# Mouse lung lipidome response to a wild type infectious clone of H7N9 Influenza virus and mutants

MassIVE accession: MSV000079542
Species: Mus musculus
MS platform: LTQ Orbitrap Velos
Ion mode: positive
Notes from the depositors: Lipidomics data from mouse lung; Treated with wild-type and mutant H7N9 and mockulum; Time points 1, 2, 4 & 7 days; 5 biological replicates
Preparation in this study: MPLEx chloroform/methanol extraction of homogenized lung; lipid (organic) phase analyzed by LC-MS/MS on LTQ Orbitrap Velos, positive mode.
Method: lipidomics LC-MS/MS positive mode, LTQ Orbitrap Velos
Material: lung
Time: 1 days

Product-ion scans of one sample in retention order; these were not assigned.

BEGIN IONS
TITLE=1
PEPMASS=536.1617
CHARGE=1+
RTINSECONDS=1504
147.065 3
149.044 53
167.054 14
219.173 5
221.083 12
223.062 10
225.042 4
239.094 6
281.050 76
299.060 100
318.143 24
326.964 5
341.016 10
344.974 24
359.027 17
415.035 44
417.854 4
476.868 4
END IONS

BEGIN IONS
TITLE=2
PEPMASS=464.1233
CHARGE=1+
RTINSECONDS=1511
141.004 3
334.231 4
383.232 4
399.399 3
400.381 4
401.305 9
403.413 7
404.282 14
419.232 59
427.377 4
428.448 6
429.291 4
445.372 53
446.481 88
447.145 100
447.860 7
END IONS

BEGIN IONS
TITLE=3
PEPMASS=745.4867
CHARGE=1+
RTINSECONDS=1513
191.045 61
269.058 3
325.183 4
410.104 31
452.263 3
508.300 7
532.140 32
588.340 29
644.312 99
685.483 4
686.622 4
687.485 3
699.139 5
700.402 100
727.453 17
END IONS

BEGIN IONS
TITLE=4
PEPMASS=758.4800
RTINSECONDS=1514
184.024 76
221.020 5
281.015 100
341.053 19
355.068 17
356.015 5
415.038 7
429.051 52
430.116 5
502.526 5
503.172 92
504.165 6
573.576 6
660.623 9
671.477 4
677.584 6
682.525 4
698.694 5
699.508 10
725.062 4
740.566 20
741.224 7
END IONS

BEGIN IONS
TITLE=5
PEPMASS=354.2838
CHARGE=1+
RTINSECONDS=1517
103.007 100
175.037 65
266.905 12
309.192 4
336.257 10
337.189 35
END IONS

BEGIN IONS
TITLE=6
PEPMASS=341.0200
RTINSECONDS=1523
83.102 4
97.131 5
109.119 6
111.054 7
123.151 9
137.162 10
209.131 8
211.249 7
225.182 4
249.258 7
265.183 5
283.185 11
285.297 20
295.297 13
296.263 18
298.699 6
305.210 5
322.292 17
323.266 100
324.286 17
325.147 22
326.019 18
END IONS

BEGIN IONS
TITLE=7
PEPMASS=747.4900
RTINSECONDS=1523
113.121 3
121.101 3
125.001 3
135.080 10
184.072 100
185.076 8
191.142 42
192.145 23
193.149 6
227.838 3
273.939 4
279.904 3
292.092 3
292.121 3
324.295 4
463.217 12
464.424 3
465.232 7
747.487 26
END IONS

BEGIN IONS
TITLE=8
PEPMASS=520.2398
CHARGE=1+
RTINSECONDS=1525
325.099 4
355.185 7
373.049 20
415.069 100
457.379 4
474.418 9
475.362 51
502.439 18
503.426 8
504.196 4
END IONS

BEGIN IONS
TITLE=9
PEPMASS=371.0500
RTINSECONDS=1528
129.001 15
146.987 12
195.013 19
241.113 21
259.156 53
294.967 10
311.042 9
325.242 6
326.249 4
328.974 100
352.274 4
353.160 29
354.144 3
355.065 85
END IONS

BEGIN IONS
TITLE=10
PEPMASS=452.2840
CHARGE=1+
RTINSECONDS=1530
123.100 3
258.244 8
389.240 14
392.347 5
394.275 6
396.217 6
406.372 4
407.244 100
416.363 3
433.469 10
434.333 41
435.296 32
END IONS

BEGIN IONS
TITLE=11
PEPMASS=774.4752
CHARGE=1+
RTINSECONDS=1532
183.977 36
339.291 3
369.135 4
392.445 3
447.339 4
496.500 5
589.664 9
633.598 10
674.446 28
676.678 4
677.490 4
698.317 4
714.582 7
715.588 11
729.575 3
731.566 3
738.602 11
739.589 3
742.704 4
756.572 100
757.540 8
END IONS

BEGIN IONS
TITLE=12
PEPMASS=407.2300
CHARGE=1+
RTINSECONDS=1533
95.085 3
108.977 6
109.101 4
111.116 81
123.117 4
136.972 100
164.967 22
182.977 31
295.100 4
END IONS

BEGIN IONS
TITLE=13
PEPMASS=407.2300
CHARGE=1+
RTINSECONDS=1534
111.086 5
182.923 17
277.014 22
295.036 100
389.346 5
END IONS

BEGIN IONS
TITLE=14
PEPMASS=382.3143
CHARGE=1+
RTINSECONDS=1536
103.044 100
175.084 47
319.196 5
322.142 7
324.309 3
336.391 6
337.287 27
346.189 5
347.230 4
350.323 3
364.347 23
365.308 9
END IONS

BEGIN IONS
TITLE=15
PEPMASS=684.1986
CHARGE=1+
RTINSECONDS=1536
149.044 31
167.053 4
184.074 3
221.083 38
223.062 4
225.042 28
239.093 14
281.049 11
285.008 24
295.102 4
299.060 17
341.016 63
355.068 64
359.027 100
400.983 14
418.994 9
429.087 38
475.001 6
END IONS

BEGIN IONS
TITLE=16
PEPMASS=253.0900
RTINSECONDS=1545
123.028 5
127.168 4
137.035 3
141.067 3
151.065 4
155.121 4
169.088 7
174.942 4
179.160 6
189.124 3
193.105 22
195.032 53
197.115 11
207.214 13
211.015 62
217.240 31
225.271 3
235.147 100
236.003 6
END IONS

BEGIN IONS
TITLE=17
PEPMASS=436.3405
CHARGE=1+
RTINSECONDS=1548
91.078 4
98.984 45
100.112 100
128.050 5
149.023 14
192.129 5
229.065 4
240.796 5
251.048 6
290.063 5
327.909 5
418.364 6
END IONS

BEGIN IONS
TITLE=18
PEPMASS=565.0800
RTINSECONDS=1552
184.009 7
337.248 5
341.134 4
367.395 7
371.040 100
379.197 3
425.194 4
433.411 7
465.508 3
477.373 9
484.336 6
501.422 5
505.403 6
507.456 8
508.520 4
519.398 7
521.333 8
529.429 5
533.177 5
546.597 21
547.468 59
548.351 8
END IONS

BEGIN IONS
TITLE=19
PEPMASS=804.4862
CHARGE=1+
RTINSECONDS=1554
95.085 9
157.968 4
184.072 100
251.236 5
279.230 10
341.306 6
397.825 5
473.983 5
619.524 35
621.728 4
742.139 5
END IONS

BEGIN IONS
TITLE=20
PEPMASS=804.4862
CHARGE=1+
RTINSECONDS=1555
184.049 4
605.565 9
619.503 100
620.359 5
654.434 9
736.615 3
744.407 5
745.586 4
746.509 4
754.628 4
757.511 5
772.549 4
773.586 36
785.770 3
786.657 18
787.568 5
END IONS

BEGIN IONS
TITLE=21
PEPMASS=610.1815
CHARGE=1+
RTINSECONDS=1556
149.044 18
167.055 4
184.072 5
221.083 30
239.094 14
266.998 5
281.050 16
285.008 38
299.060 21
311.293 5
344.974 6
355.068 100
400.983 14
415.035 8
418.994 7
END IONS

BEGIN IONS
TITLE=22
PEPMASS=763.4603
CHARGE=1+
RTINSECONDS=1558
184.040 19
434.078 6
497.038 5
577.718 11
578.572 100
602.344 6
633.516 5
642.536 10
659.424 9
665.156 7
689.573 9
698.538 35
703.465 5
704.663 8
707.398 6
714.449 5
715.538 46
718.353 7
727.508 6
744.813 6
745.666 27
746.472 9
END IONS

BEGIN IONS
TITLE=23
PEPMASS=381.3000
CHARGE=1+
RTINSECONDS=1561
165.142 4
195.109 4
265.266 4
269.170 13
281.328 5
293.165 6
295.178 5
307.231 5
318.334 4
321.254 14
323.070 4
325.141 30
335.413 14
336.370 6
339.060 3
345.304 14
346.347 6
363.248 100
364.295 24
END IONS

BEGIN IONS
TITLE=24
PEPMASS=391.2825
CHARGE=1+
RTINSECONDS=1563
113.066 35
148.905 99
166.952 27
251.100 3
260.912 24
279.102 100
373.235 11
END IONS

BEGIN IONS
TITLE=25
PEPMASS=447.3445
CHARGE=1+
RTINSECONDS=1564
85.116 15
141.066 77
148.971 7
167.056 3
289.062 100
307.152 38
343.084 3
384.312 7
387.148 4
389.317 6
402.323 10
403.280 4
411.269 3
429.355 25
430.245 7
431.112 74
END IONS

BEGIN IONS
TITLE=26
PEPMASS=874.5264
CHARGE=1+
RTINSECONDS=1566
184.106 11
588.337 6
632.271 6
687.075 7
688.681 17
689.630 100
690.531 13
702.536 9
733.525 8
751.677 7
756.727 9
757.607 9
758.669 7
773.540 10
787.590 37
798.692 6
815.046 15
816.644 9
838.573 20
856.582 68
857.751 7
862.658 8
END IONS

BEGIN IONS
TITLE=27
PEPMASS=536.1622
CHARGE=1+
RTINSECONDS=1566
147.065 4
149.044 62
167.054 13
221.083 12
223.062 10
225.042 5
239.093 5
281.050 77
299.060 100
326.964 6
341.016 8
344.975 27
359.027 15
415.035 39
417.855 9
476.868 6
END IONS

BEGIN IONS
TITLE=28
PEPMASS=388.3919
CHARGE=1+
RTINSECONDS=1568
109.085 1
123.109 1
163.079 2
195.106 1
225.196 2
251.265 1
269.935 2
296.294 11
297.014 2
297.763 2
303.185 1
307.034 4
309.255 3
311.212 1
325.136 21
325.829 1
329.084 1
343.058 30
356.258 1
370.307 12
371.202 14
388.387 100
END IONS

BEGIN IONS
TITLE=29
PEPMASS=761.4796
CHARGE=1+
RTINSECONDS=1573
184.055 40
185.007 5
202.989 7
219.091 100
281.102 5
282.058 11
283.093 6
284.057 7
431.182 6
505.078 13
506.152 13
575.310 6
576.351 22
632.479 11
660.425 6
687.407 5
688.475 16
701.557 5
716.461 5
718.480 10
743.624 28
744.559 42
END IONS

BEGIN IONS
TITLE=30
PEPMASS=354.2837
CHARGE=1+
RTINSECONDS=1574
103.067 100
175.084 71
267.073 6
309.136 5
336.374 10
337.318 32
END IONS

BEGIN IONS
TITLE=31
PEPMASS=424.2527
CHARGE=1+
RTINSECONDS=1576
109.978 33
123.080 41
164.108 31
195.101 33
197.108 32
226.011 37
239.064 32
309.922 70
310.921 100
380.022 41
387.803 28
END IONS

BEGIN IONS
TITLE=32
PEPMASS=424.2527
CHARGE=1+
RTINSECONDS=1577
97.070 4
123.139 4
230.285 7
283.187 3
294.272 9
295.254 7
308.198 4
361.173 9
362.390 6
364.277 16
365.309 5
368.207 5
378.687 9
379.347 45
380.243 4
381.232 7
388.416 14
389.242 5
392.463 4
406.320 100
407.298 52
408.095 4
END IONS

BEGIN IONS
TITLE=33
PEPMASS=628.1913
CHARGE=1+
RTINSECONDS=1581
207.014 7
223.054 30
241.043 3
297.058 4
341.321 18
342.405 4
355.117 27
371.102 100
389.222 3
445.108 33
565.474 6
592.262 4
593.176 26
609.558 6
610.507 8
611.294 12
END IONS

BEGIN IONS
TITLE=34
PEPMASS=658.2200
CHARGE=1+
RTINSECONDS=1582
206.967 7
208.933 5
222.999 26
223.967 9
224.982 14
297.021 3
355.043 26
356.034 18
357.033 41
371.052 58
372.084 41
373.057 100
391.014 3
431.042 6
445.091 18
446.095 15
447.087 49
579.069 3
594.493 6
595.149 31
END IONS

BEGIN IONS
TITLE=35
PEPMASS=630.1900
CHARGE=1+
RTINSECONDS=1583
207.051 9
222.982 33
224.064 12
224.990 20
297.073 4
355.025 10
356.033 7
357.081 21
371.069 45
372.074 38
373.054 100
373.664 7
377.322 4
445.128 12
446.394 13
447.110 39
567.416 4
584.558 4
595.089 64
611.524 5
612.487 24
613.307 18
END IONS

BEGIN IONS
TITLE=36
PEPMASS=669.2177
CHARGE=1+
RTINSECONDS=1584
311.304 30
447.322 19
483.536 23
484.460 78
539.376 20
545.644 20
557.371 18
570.613 16
571.530 100
581.321 19
587.514 27
591.076 20
605.514 40
606.652 15
610.299 34
611.089 16
613.228 80
623.565 24
624.479 20
650.518 21
651.383 89
652.450 27
END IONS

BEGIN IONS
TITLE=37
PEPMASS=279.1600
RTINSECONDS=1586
149.004 25
167.098 7
205.085 100
219.106 6
237.205 4
243.176 11
251.104 4
261.226 30
END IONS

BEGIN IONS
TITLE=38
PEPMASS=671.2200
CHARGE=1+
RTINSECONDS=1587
154.091 23
203.151 27
311.277 26
363.435 43
430.206 28
435.382 46
439.385 33
481.379 45
489.306 24
537.267 27
551.532 25
566.302 27
572.618 36
573.487 100
574.612 27
595.390 81
597.255 41
613.517 38
638.346 27
639.666 31
652.531 39
654.389 94
END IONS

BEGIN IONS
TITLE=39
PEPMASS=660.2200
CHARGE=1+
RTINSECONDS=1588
206.946 6
208.914 8
222.974 15
223.970 10
224.997 24
225.986 8
355.136 9
356.008 11
357.004 47
358.079 16
359.041 28
371.098 24
372.039 24
373.068 100
374.066 53
375.052 68
446.076 5
447.064 36
448.108 20
449.074 44
596.053 5
597.135 44
END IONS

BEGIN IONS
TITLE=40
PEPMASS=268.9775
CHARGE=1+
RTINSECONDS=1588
127.080 4
195.115 3
205.177 4
209.139 4
223.260 5
233.150 13
241.164 4
251.151 100
251.836 11
END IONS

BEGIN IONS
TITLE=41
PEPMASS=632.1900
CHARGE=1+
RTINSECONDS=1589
223.067 29
224.061 20
225.109 54
226.111 20
357.136 26
358.157 17
359.189 29
371.129 11
372.171 25
373.110 100
374.090 64
375.080 67
392.299 13
447.234 27
448.203 16
449.135 49
574.461 10
596.469 30
597.206 94
613.701 18
614.600 19
615.373 18
END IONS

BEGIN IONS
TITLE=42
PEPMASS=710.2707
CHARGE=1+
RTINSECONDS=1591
311.293 13
355.124 18
371.049 51
445.224 28
459.322 16
508.226 15
590.487 15
593.182 40
598.966 36
611.601 24
614.902 18
636.288 23
647.607 34
648.416 16
650.413 16
652.672 14
664.357 22
665.441 48
682.381 14
691.478 14
692.567 100
693.631 36
END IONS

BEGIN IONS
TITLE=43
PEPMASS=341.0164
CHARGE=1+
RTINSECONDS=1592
95.121 37
109.087 15
123.124 27
137.031 16
215.133 9
255.090 8
265.280 9
267.208 37
277.205 7
281.259 50
283.329 12
285.201 100
295.232 9
296.297 8
299.260 31
304.214 11
309.114 8
322.283 47
323.175 68
324.160 7
324.956 95
326.048 77
END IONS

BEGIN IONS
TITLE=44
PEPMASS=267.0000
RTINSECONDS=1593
250.967 1
266.998 100
END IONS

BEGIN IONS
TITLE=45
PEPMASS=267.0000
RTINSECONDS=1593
122.030 6
123.094 11
151.159 5
169.107 20
179.129 5
193.106 11
195.175 5
196.169 6
203.205 9
207.219 8
208.146 8
209.243 17
211.135 18
221.057 14
221.993 6
225.223 9
237.190 8
238.178 7
239.300 9
248.255 16
249.207 100
251.013 5
END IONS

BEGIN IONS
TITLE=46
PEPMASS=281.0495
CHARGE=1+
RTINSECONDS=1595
177.138 1
221.139 1
254.962 1
265.019 13
266.998 3
281.050 100
END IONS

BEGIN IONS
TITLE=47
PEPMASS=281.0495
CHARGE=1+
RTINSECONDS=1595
97.136 3
113.056 3
123.105 6
135.072 6
151.019 7
153.053 3
179.199 7
197.205 4
203.139 4
205.210 6
209.214 4
210.161 4
217.174 4
221.234 11
222.923 10
235.138 5
245.198 17
253.278 4
263.212 100
264.171 17
END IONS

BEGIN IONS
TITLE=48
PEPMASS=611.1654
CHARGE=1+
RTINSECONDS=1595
149.044 20
221.083 26
222.082 8
223.079 9
227.980 5
239.092 13
266.995 5
281.049 15
282.053 9
283.048 9
285.008 30
286.009 9
287.006 23
299.060 17
300.060 6
301.058 13
355.068 67
356.068 42
357.066 100
402.978 14
417.033 13
420.994 6
END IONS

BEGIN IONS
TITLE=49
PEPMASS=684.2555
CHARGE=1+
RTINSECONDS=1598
149.044 26
167.055 4
221.083 36
223.062 7
225.042 28
239.093 19
281.050 13
285.008 21
299.060 15
341.016 60
355.068 56
359.027 100
400.981 9
418.995 6
429.087 31
474.998 5
658.224 3
END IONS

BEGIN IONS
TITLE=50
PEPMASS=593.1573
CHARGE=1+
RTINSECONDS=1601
194.997 15
281.036 17
309.010 10
355.113 100
371.240 13
399.240 10
449.532 10
495.399 9
519.252 20
520.255 11
530.542 8
533.331 24
535.255 22
536.352 9
547.545 27
548.449 13
551.299 8
557.463 14
574.584 56
575.538 65
576.411 21
584.988 17
END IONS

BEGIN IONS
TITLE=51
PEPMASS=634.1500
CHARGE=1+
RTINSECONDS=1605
616.538 70
617.415 100
END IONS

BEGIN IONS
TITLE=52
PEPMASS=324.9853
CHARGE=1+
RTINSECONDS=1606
123.120 7
126.952 4
151.135 3
179.050 6
191.071 3
197.183 4
207.125 5
226.081 3
237.177 6
249.206 4
253.219 4
259.207 4
265.189 6
267.284 10
279.217 11
280.202 5
281.299 3
283.323 3
289.268 11
306.268 8
307.214 100
308.227 7
END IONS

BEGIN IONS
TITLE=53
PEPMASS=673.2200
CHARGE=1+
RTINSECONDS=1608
297.183 11
381.707 31
382.353 12
459.329 22
488.319 25
520.184 10
531.458 16
533.451 16
543.410 14
552.560 28
574.531 16
575.491 25
578.112 33
586.349 15
610.427 11
613.520 14
615.553 13
638.499 72
654.616 22
655.557 100
656.429 74
658.145 20
END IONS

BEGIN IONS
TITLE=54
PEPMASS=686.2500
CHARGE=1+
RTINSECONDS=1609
281.059 6
297.132 7
341.061 18
342.982 7
355.095 28
356.078 14
357.063 17
371.218 9
429.060 55
430.088 45
431.100 100
432.141 8
447.189 6
496.374 9
545.553 8
587.565 9
588.518 7
623.538 7
641.514 12
667.851 16
668.676 26
669.615 7
END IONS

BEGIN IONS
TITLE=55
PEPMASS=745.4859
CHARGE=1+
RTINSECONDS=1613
184.142 3
203.150 7
219.133 100
560.402 4
672.520 12
727.562 19
728.461 43
END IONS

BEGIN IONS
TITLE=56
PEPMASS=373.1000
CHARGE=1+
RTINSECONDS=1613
149.044 4
268.994 15
270.972 4
283.046 4
283.263 4
285.008 29
286.009 17
287.005 100
301.058 8
341.036 4
357.066 70
END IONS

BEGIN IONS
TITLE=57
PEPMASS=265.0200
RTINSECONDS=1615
109.111 13
123.130 12
131.128 8
133.065 5
135.155 6
137.083 5
149.081 14
164.831 6
167.127 6
177.108 13
191.116 5
193.206 16
195.060 6
205.185 13
207.128 8
209.115 13
219.247 15
222.228 5
223.148 9
229.210 17
237.252 11
247.178 100
END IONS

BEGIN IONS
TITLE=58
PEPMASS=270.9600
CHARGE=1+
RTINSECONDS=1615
158.153 100
159.156 13
167.150 7
244.182 8
END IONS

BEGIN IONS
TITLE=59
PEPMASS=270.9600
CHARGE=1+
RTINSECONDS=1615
113.078 4
123.034 7
129.052 6
137.125 5
141.091 4
160.096 6
174.179 6
178.040 5
179.173 11
197.172 21
203.114 6
210.176 9
211.195 10
213.162 7
215.217 10
225.159 12
229.237 27
235.252 29
240.282 11
243.142 18
253.244 100
254.305 24
END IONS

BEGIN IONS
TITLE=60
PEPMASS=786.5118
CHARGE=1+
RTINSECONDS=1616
184.005 43
325.079 18
343.156 6
399.165 32
473.136 22
547.189 8
578.370 5
601.568 100
609.579 7
614.681 16
645.604 14
688.691 9
725.867 7
727.478 28
728.508 7
730.479 7
748.693 8
750.651 12
754.586 6
768.490 35
769.218 34
771.263 21
END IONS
